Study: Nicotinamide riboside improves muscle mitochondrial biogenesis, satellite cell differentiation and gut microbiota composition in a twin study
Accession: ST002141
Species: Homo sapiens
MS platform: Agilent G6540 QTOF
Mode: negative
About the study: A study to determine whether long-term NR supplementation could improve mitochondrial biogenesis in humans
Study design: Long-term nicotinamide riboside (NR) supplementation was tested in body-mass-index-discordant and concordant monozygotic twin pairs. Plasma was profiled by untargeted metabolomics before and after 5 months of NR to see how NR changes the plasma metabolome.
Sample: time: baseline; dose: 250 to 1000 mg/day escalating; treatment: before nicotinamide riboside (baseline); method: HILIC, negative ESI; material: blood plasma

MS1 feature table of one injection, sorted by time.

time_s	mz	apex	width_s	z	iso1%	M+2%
520	444.994	1.0e3	21	-	-	-
521	226.995	1.2e3	28	-	-	-
521	308.998	1.1e3	16	-	-	-
521	490.996	9.4e2	25	-	-	-
521	486.999	1.1e3	41	-	-	-
521	318.990	1.0e3	19	-	-	-
521	406.993	9.5e2	13	-	-	-
521	547.007	9.4e2	6	-	-	-
521	538.995	9.3e2	29	-	-	-
521	306.994	9.3e2	7	-	-	-
522	446.999	1.0e3	11	-	-	-
522	314.988	9.6e2	4	-	-	-
522	600.998	9.2e2	18	-	-	-
522	732.999	9.1e2	7	-	-	-
523	336.994	9.5e2	14	-	-	-
523	386.991	9.4e2	18	-	-	-
523	587.002	9.1e2	15	-	-	-
523	616.997	9.1e2	29	-	-	-
523	390.996	1.2e3	23	-	-	-
524	470.992	9.9e2	18	-	-	-
524	424.991	9.9e2	23	-	-	-
524	440.998	9.2e2	10	-	-	-
524	614.999	9.1e2	40	-	-	-
524	336.988	1.0e3	12	-	-	-
524	374.989	1.0e3	6	-	-	-
525	358.995	1.2e3	53	-	-	-
525	356.993	1.2e3	23	-	-	-
525	636.998	9.3e2	17	-	-	-
526	294.986	1.1e3	17	-	-	-
526	444.988	9.1e2	3	-	-	-
526	547.000	9.5e2	23	-	-	-
527	440.992	1.1e3	9	-	-	-
527	647.000	1.0e3	15	-	-	-
527	300.995	1.0e3	7	-	-	-
527	596.999	9.6e2	44	-	-	-
528	554.999	1.0e3	73	-	-	-
528	408.993	1.0e3	40	-	-	-
529	544.993	9.3e2	12	-	-	-
529	342.991	1.0e3	5	-	-	-
529	414.996	9.2e2	17	-	-	-
530	326.991	1.3e3	15	-	-	-
530	268.987	1.2e3	44	-	-	-
530	376.989	1.1e3	31	-	-	-
530	292.990	9.7e2	5	-	-	-
530	470.992	1.1e3	20	-	-	-
530	388.992	1.0e3	17	-	-	-
530	466.997	9.9e2	17	-	-	-
531	308.997	1.3e3	9	-	-	-
532	456.996	1.0e3	16	-	-	-
532	410.996	9.9e2	16	-	-	-
533	340.997	1.0e3	7	-	-	-
533	322.995	9.2e2	18	-	-	-
534	622.997	9.1e2	24	-	-	-
534	274.991	9.5e2	11	-	-	-
534	520.992	9.2e2	11	-	-	-
534	753.006	9.1e2	10	-	-	-
535	384.997	9.4e2	21	-	-	-
535	595.002	9.1e2	9	-	-	-
536	296.998	1.2e3	18	-	-	-
536	416.998	1.1e3	13	-	-	-
537	695.001	1.1e3	24	-	-	-
537	552.996	9.1e2	35	-	-	-
537	356.996	1.1e3	10	-	-	-
537	488.994	9.2e2	32	-	-	-
539	358.993	1.3e3	6	-	-	-
539	664.998	1.0e3	21	-	-	-
540	430.996	1.1e3	13	-	-	-
540	374.994	9.9e2	4	-	-	-
540	400.993	9.8e2	25	-	-	-
540	471.000	9.4e2	9	-	-	-
540	586.999	9.2e2	21	-	-	-
540	436.999	9.5e2	14	-	-	-
540	346.995	9.4e2	13	-	-	-
541	432.997	9.3e2	15	-	-	-
541	396.994	1.1e3	18	-	-	-
541	338.991	1.0e3	16	-	-	-
541	633.003	9.6e2	10	-	-	-
541	482.997	9.5e2	28	-	-	-
541	542.997	9.2e2	18	-	-	-
542	350.993	1.2e3	35	-	-	-
542	406.994	9.3e2	21	-	-	-
543	268.988	1.2e3	2	-	-	-
543	428.998	9.3e2	7	-	-	-
543	522.997	9.2e2	79	-	-	-
543	244.988	1.2e3	48	-	-	-
543	336.988	9.3e2	8	-	-	-
544	440.997	1.2e3	31	-	-	-
544	454.996	9.7e2	32	-	-	-
545	520.992	1.1e3	5	-	-	-
545	516.994	9.9e2	11	-	-	-
545	478.994	9.4e2	17	-	-	-
545	518.992	9.4e2	6	-	-	-
546	350.995	9.0e2	9	-	-	-
547	390.999	1.1e3	6	-	-	-
547	218.989	1.1e3	20	-	-	-
548	356.994	1.2e3	9	-	-	-
548	374.990	1.2e3	11	-	-	-
548	490.994	9.8e2	26	-	-	-
548	344.986	9.7e2	17	-	-	-
548	434.994	9.3e2	23	-	-	-
